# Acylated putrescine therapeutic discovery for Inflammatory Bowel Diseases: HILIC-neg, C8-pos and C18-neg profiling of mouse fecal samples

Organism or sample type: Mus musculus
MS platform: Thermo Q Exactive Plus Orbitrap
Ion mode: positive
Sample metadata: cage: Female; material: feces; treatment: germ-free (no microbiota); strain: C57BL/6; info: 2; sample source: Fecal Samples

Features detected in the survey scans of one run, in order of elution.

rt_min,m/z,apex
8.58,623.387,3.2e5
8.58,584.562,3.1e5
8.58,606.544,3.0e5
8.58,615.500,2.6e5
8.58,683.756,2.6e5
8.59,778.582,7.1e5
8.59,856.965,2.7e5
8.59,752.560,2.7e5
8.60,635.975,3.0e5
8.60,941.618,2.3e5
8.60,537.536,4.9e5
8.60,832.586,4.3e5
8.61,812.606,2.4e5
8.61,568.567,4.2e5
8.61,636.477,4.2e5
8.61,842.625,2.3e5
8.63,625.220,4.8e5
8.63,624.969,2.9e5
8.63,827.281,2.2e5
8.63,614.715,2.3e5
8.64,279.232,4.4e5
8.64,790.576,3.3e5
8.64,625.470,3.0e5
8.64,672.499,2.7e5
8.65,875.559,3.4e5
8.65,813.273,3.2e5
8.66,614.213,4.1e5
8.66,411.770,3.1e5
8.66,625.424,2.4e5
8.66,578.515,1.3e6
8.66,874.555,6.6e5
8.66,718.575,6.1e5
8.66,583.471,5.5e5
8.66,409.383,4.5e5
8.66,891.546,3.9e5
8.66,543.478,3.8e5
8.66,749.531,3.7e5
8.66,613.963,3.7e5
8.66,592.531,3.2e5
8.66,754.635,3.0e5
8.66,672.750,2.9e5
8.66,822.542,2.3e5
8.66,661.493,2.1e5
8.67,824.540,3.5e5
8.68,766.539,1.0e6
8.68,797.930,4.6e5
8.68,812.939,4.3e5
8.68,661.744,2.8e5
8.69,790.641,1.0e6
8.69,603.207,6.4e5
8.69,880.592,5.3e5
8.69,830.568,5.1e5
8.69,661.994,3.0e5
8.69,566.552,7.0e5
8.69,604.539,2.1e5
8.70,603.708,2.8e5
8.70,716.559,2.3e5
8.70,588.533,5.9e5
8.70,567.555,2.9e5
8.70,925.512,2.6e5
8.71,627.536,9.8e5
8.71,887.566,4.8e5
8.71,602.956,4.4e5
8.71,909.548,4.0e5
8.72,622.541,4.8e5
8.72,798.933,2.9e5
8.72,650.486,2.6e5
8.73,383.368,1.1e6
8.73,599.408,4.7e5
8.73,650.737,3.8e5
8.73,803.565,2.9e5
8.73,707.559,2.5e5
8.73,523.473,2.3e5
8.74,731.607,9.8e5
8.74,564.536,3.6e5
8.74,623.545,2.3e5
8.74,794.568,2.2e5
8.75,563.465,1.1e6
8.75,639.981,2.7e5
8.75,967.634,2.4e5
8.75,558.510,6.8e5
8.75,629.455,5.8e5
8.75,790.576,5.6e5
8.75,553.439,5.4e5
8.75,846.962,2.1e5
8.76,552.433,8.8e5
8.76,628.724,3.5e5
8.76,628.974,2.3e5
8.76,748.529,1.2e6
8.76,583.452,1.1e6
8.76,792.594,3.6e5
8.76,639.730,3.3e5
8.76,639.479,2.5e5
8.77,628.474,2.5e5
8.78,796.586,9.3e5
8.78,637.459,2.3e5
8.78,817.277,3.3e5
8.78,687.495,5.1e5
8.78,834.601,5.0e5
8.78,682.541,3.1e5
8.78,832.287,2.5e5
8.79,750.541,3.3e5
8.79,676.254,2.6e5
8.80,796.627,2.1e5
8.80,831.953,2.1e5
8.81,601.478,2.6e5
8.81,618.218,2.5e5
8.81,665.533,1.1e6
8.81,850.556,9.4e5
8.81,867.545,5.7e5
8.81,617.467,3.2e5
8.81,798.542,3.2e5
8.82,764.557,7.9e5
8.82,788.557,1.2e6
8.82,399.770,3.6e5
8.82,832.584,3.2e5
8.83,746.511,6.8e5
8.83,617.717,4.3e5
8.83,700.528,1.2e6
8.83,718.539,1.1e6
8.84,665.247,3.9e5
8.84,660.578,3.6e5
8.84,747.514,3.2e5
8.84,653.991,2.1e5
8.85,672.556,3.2e5
8.85,654.489,3.2e5
8.85,675.568,1.3e6
8.85,654.240,3.2e5
8.86,599.503,1.1e6
8.86,566.552,7.0e5
8.86,683.503,3.7e5
8.86,701.465,2.3e5
8.86,629.551,2.3e5
8.86,643.485,2.1e5
8.86,692.405,4.9e5
8.86,678.546,3.9e5
8.86,643.233,3.2e5
8.86,837.294,2.5e5
8.86,588.533,2.3e5
8.86,690.764,2.3e5
8.86,537.489,3.9e5
8.86,774.543,3.6e5
8.86,548.540,2.5e5
8.86,692.562,2.3e5
8.86,906.607,2.3e5
8.86,690.605,2.2e5
8.87,632.228,5.1e5
8.87,591.441,2.2e5
8.88,642.982,2.9e5
8.89,423.399,2.5e5
8.89,772.629,3.2e5
8.89,669.002,2.4e5
8.89,732.589,2.2e5
8.90,366.140,4.2e5
8.90,598.541,3.0e5
8.90,864.654,1.1e6
8.90,842.672,6.8e5
8.90,705.413,4.3e5
8.91,580.445,9.0e5
8.91,602.427,4.8e5
8.91,748.586,4.6e5
8.91,798.602,4.9e5
8.91,705.915,3.6e5
8.91,836.958,3.3e5
8.91,631.976,2.4e5
8.91,814.506,2.2e5
8.92,826.639,3.1e5
8.92,804.656,2.5e5
8.92,835.605,9.2e5
8.92,385.383,2.5e5
8.93,668.752,2.4e5
8.93,601.423,1.1e6
8.93,792.554,4.4e5
8.93,856.584,2.4e5
8.94,613.424,5.9e5
8.94,627.497,3.9e5
8.94,449.154,3.9e5
8.94,610.484,2.7e5
8.95,772.526,3.2e5
8.95,622.541,2.8e5
8.95,726.544,8.9e5
8.96,564.508,3.8e5
8.96,278.246,2.6e5
8.96,794.606,1.2e6
8.96,540.536,4.9e5
8.96,381.298,4.8e5
8.96,545.492,2.4e5
8.96,523.509,2.4e5
8.96,657.994,2.3e5
8.97,771.609,4.4e5
8.97,657.744,2.3e5
8.97,824.556,4.3e5
8.98,876.571,1.3e6
8.98,893.561,8.3e5
8.98,563.504,8.3e5
8.98,361.327,5.8e5
8.98,766.537,5.7e5
8.98,580.531,4.8e5
8.98,646.738,3.1e5
8.98,870.552,2.8e5
